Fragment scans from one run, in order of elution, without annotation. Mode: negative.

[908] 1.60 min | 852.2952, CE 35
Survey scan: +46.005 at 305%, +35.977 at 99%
Main peaks: m/z 110.9016,124.8708,277.2546,372.4225,559.1198,637.1771,740.2750,806.4175

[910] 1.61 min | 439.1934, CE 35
Main peaks: m/z 96.9594
Other peaks: m/z 68.9952,97.0868,112.9849,129.9312,291.3602,357.3424,366.3065,426.8276,433.8019

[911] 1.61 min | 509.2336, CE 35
Main peaks: m/z 112.9852,196.9706,285.1561,491.1763,509.2342

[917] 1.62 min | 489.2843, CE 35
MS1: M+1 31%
Main peaks: m/z 68.9952,112.9848
Other peaks: m/z 131.1476

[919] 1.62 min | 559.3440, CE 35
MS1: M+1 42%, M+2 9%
Main peaks: m/z 112.9849
Other peaks: m/z 113.9887,128.9605,147.1926,183.1128,235.2246,355.6787,507.0241,524.2785

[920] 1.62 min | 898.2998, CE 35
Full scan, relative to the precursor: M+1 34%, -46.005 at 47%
Main peaks: m/z 154.0498,179.0552,184.0605,214.0478,348.1281,355.0895,564.1407,719.8932,768.5754,845.7516

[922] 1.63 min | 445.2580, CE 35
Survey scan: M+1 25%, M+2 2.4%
Main peaks: m/z 68.9952,112.9849

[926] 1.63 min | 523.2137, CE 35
Main peaks: m/z 112.9849
Other peaks: m/z 100.0145,114.0563,180.9720,270.8599,324.9782,357.0420,499.9882

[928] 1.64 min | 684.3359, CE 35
Main peaks: m/z 112.9847,161.0443
Other peaks: m/z 98.0468,101.0237,179.0548,252.9843,358.3054,364.0058,625.6949,638.3228

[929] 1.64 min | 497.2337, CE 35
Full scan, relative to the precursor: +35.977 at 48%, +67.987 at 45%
Main peaks: m/z 112.9849,451.2298
Other peaks: m/z 87.9538,99.0870,184.1284,187.8874,269.1600,295.1761,461.3825

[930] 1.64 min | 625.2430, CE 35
Main peaks: m/z 112.9849,579.2911
Other peaks: m/z 82.0556,125.9825,135.9364,143.8469,205.1061,304.1567,548.6391,562.2470

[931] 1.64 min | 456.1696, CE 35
Main peaks: m/z 112.9849
Other peaks: m/z 68.9952,113.9883,153.0662,410.2020

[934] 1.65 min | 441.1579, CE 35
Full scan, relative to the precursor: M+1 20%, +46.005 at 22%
Main peaks: m/z 68.9952,112.9849
Other peaks: m/z 96.9593,98.9553,194.9632,330.9784,336.9858,361.0881,395.2033,415.3280

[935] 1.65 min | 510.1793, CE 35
Main peaks: m/z 112.9848
Other peaks: m/z 73.9538,91.0188,103.9461,104.8539,230.8454,396.1862,440.4250,464.2251,468.0624

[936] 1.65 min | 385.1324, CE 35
Main peaks: m/z 68.9952,112.9849
Other peaks: m/z 71.0134,83.0742,113.0237,179.0552,205.7618,282.8299,307.2737,339.1655

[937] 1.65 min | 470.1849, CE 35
Main peaks: m/z 68.9952,112.9849,128.0346,424.2172
Other peaks: m/z 102.0574,137.0237,267.1782,274.1067,310.2184,345.0448

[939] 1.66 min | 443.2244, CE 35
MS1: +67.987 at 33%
Main peaks: m/z 68.9952,112.9848
Other peaks: m/z 238.0568,286.7583,371.9179,397.2190,440.1313

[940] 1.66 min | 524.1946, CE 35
Main peaks: m/z 112.9848
Other peaks: m/z 93.9885,294.3527,364.8300,376.9150,478.2444

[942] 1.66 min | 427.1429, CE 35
Main peaks: m/z 68.9952,112.9849
Other peaks: m/z 91.0117,104.9704,136.9274,146.0643,194.7941,326.3861,381.1915,415.6612

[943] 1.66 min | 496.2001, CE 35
Main peaks: m/z 112.9849,164.0706
Other peaks: m/z 99.0712,147.0443,172.9577,293.2119,298.1469,311.2207,327.8869,333.9316

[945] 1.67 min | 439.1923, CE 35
Main peaks: m/z 96.9594
Other peaks: m/z 68.9951,112.9849,161.9888,360.1779,393.1860,411.1997,439.1942

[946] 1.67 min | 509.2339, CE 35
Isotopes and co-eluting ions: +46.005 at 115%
Main peaks: m/z 112.9848,168.9886,318.9782,329.2319,368.9745,418.9709,463.2289,463.2651,509.2330
Other peaks: m/z 95.1106

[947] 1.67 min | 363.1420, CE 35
Main peaks: m/z 118.9920,168.9885,318.9779
Other peaks: m/z 61.9879,297.1551,327.1656

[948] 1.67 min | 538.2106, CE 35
Main peaks: m/z 112.9849,195.1384,240.1337,462.2232,492.2560
Other peaks: m/z 206.1758,242.9341,309.0191,391.9885,536.5056

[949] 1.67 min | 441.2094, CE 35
Main peaks: m/z 68.9952,112.9849
Other peaks: m/z 70.0876,96.9596,98.9552,99.0595,356.1935,395.2036,408.9843,441.2078

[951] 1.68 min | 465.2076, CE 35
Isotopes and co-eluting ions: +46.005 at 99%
Main peaks: m/z 89.0237,112.9850,153.0655,184.1079,329.2315,419.2019,427.2285,430.9946,437.2163,465.2106

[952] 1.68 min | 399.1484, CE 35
Main peaks: m/z 68.9952,112.9849,325.2010,353.1809
Other peaks: m/z 71.0155,185.7734,249.9046,263.2009,307.1900,335.6597

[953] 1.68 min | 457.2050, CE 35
Main peaks: m/z 112.9849,392.9748,411.1978,411.2343
Other peaks: m/z 68.9953,78.0055,100.9331,135.9037,337.1871,421.2199

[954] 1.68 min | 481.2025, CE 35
Main peaks: m/z 112.9849,151.0251,191.0809,435.1980,435.2330,437.2473,445.2082
Other peaks: m/z 123.9084,285.2486,315.7349

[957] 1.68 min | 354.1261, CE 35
Main peaks: m/z 68.9952,112.9848
Other peaks: m/z 61.9878,74.0243,141.9768,226.0184,249.9819,251.9978,267.0871,290.7641

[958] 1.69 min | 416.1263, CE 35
Main peaks: m/z 100.9329,370.2080
Other peaks: m/z 84.0085,112.9849,174.1029,200.1027,200.1402,243.1431,326.1808,370.1777

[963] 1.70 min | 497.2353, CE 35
Main peaks: m/z 451.2291,451.2655,451.3266
Other peaks: m/z 112.9846,250.2797,284.2869,299.1711,323.2071,368.9721,451.1976

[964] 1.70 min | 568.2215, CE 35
Main peaks: m/z 112.9851,354.4081,522.2680,522.3062
Other peaks: m/z 166.0380,192.8367,311.2206,362.0407,412.1848,489.9205

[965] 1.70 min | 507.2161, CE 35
Main peaks: m/z 96.9595,164.9468,318.9778,461.2516,471.2332
Other peaks: m/z 122.0146,132.0983,168.9886,267.2644,392.9765

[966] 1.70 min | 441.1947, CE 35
Main peaks: m/z 112.9848,395.2025
Other peaks: m/z 68.9951,79.9041,81.9181,96.9595,104.9951,397.9305,402.3610,417.7014

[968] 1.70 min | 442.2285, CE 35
Main peaks: m/z 68.9952,112.9850,153.0802,178.8380,189.7936,192.8985,397.2249

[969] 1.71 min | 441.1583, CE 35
Main peaks: m/z 68.9953,112.9848,395.2039
Other peaks: m/z 98.9554,153.0663,161.8881,215.0013,278.3463,381.1180,396.1212

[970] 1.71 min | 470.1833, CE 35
Main peaks: m/z 112.9850,380.1931,424.2184,424.2549
Other peaks: m/z 72.0686,226.1551,356.2299,404.3841

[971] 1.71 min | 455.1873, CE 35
Main peaks: m/z 112.9849
Other peaks: m/z 161.0444,289.0525,391.2326,409.2194

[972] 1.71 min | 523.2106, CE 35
Main peaks: m/z 112.9849,392.9747
Other peaks: m/z 180.9721,226.1551,242.9854,283.8218,357.0398,465.8794,477.2455,487.2274

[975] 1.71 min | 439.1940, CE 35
Main peaks: m/z 96.9594
Other peaks: m/z 66.0508,67.0653,119.0900,156.8811,157.1105,329.7742

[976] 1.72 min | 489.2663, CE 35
Main peaks: m/z 93.0471,100.9330,112.9848,158.9742,162.8746,188.9384,222.9054,406.7523,426.2335,453.2457

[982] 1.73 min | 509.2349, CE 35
Main peaks: m/z 265.1464,368.9753,463.2296,463.2654,473.2519
Other peaks: m/z 277.1428,279.1446,282.0546,399.3843,509.2327

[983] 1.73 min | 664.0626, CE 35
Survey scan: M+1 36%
Main peaks: m/z 664.0626
Other peaks: m/z 128.8330,141.8671,184.0391,244.2083,265.1469,357.0044,570.4850,618.0697,634.0649

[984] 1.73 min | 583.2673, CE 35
Main peaks: m/z 103.9027,112.9850,184.1604,206.7752,212.9343,297.1514,392.9760,394.0006,439.3238,537.3021

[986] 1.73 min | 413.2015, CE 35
Main peaks: m/z 168.9886,368.9747
Other peaks: m/z 99.0348,112.9851,118.9920,155.0826,205.0512,218.9850,367.1044,367.1958

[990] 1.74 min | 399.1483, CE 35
Main peaks: m/z 353.1804,353.2179
Other peaks: m/z 112.9849,119.1154,136.0324,155.0818,240.1336,240.1694,311.1726,325.2247

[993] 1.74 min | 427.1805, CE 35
Main peaks: m/z 112.9849,381.2124
Other peaks: m/z 104.9553,119.1156,219.1532,321.1544,399.2405,421.5179

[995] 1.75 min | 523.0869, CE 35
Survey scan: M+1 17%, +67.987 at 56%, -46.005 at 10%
Main peaks: m/z 112.9849,392.9749
Other peaks: m/z 168.8741,180.9718,265.1462,266.1500,297.1519,357.0397,477.2463,477.2823

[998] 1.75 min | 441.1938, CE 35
Main peaks: m/z 112.9847,297.1515,395.2048,395.2300
Other peaks: m/z 132.1090,167.9042,204.1658,325.1012,396.9976,399.3752

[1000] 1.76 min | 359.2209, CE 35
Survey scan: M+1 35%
Main peaks: m/z 313.1865
Other peaks: m/z 172.1083,214.1546,269.1604,285.1916,295.1762,295.2266,313.1509,313.2369,359.2205

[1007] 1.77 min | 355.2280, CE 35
Main peaks: m/z 291.1951,293.2107,309.1555,309.2056,327.2020,337.2176,355.2288
Other peaks: m/z 209.1175,225.1227,309.1890

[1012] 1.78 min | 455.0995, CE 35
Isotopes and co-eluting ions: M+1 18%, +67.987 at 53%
Main peaks: m/z 112.9849
Other peaks: m/z 104.9591,141.0162,289.0523,290.9831,297.1512,311.1674,391.2322,409.2182,409.2438

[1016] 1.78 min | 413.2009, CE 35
Main peaks: m/z 112.9851,168.9885,277.1826,339.2391,367.1965,367.2333,368.9747
Other peaks: m/z 118.9918,345.1697,367.2706

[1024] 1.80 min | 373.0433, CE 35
Main peaks: m/z 327.1658,327.2023,327.2384
Other peaks: m/z 127.0506,171.1129,214.1553,297.1555,297.1912,309.1913,357.0121

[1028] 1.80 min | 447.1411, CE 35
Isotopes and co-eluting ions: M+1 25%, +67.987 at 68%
Main peaks: m/z 311.1669
Other peaks: m/z 112.9848,174.9549,242.9419,295.2260,311.2214,341.1811,363.2133,379.1539,379.2087

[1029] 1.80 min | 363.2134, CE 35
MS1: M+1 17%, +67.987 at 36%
Main peaks: m/z 295.2262
Other peaks: m/z 171.1016,195.1377,225.0063,277.2157,299.0248,301.2159,317.2082,345.2423,363.2135

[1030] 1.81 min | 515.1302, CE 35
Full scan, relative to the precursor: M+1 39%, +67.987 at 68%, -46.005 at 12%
Main peaks: m/z 311.1669
Other peaks: m/z 100.9329,112.9847,174.9551,242.9418,295.2261,315.1928,379.1541,379.2082,469.2768

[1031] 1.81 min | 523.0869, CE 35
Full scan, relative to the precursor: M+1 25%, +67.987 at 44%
Main peaks: m/z 112.9849
Other peaks: m/z 180.9720,265.1461,277.1842,311.1691,357.0403,387.2140,392.9746,477.2414,477.2793

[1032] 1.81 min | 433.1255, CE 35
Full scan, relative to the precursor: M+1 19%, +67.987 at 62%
Main peaks: m/z 297.1513
Other peaks: m/z 112.9849,227.0461,365.1385

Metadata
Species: Homo sapiens
Mass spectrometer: Obitrap ID-X Tribrid
Sample: method: HILIC, negative ESI, metabolomics; decomposition stage: Fresh; material: tibial bone; clinical group: deceased body donor; time: 2-10 days (fresh, pre-placement)
Data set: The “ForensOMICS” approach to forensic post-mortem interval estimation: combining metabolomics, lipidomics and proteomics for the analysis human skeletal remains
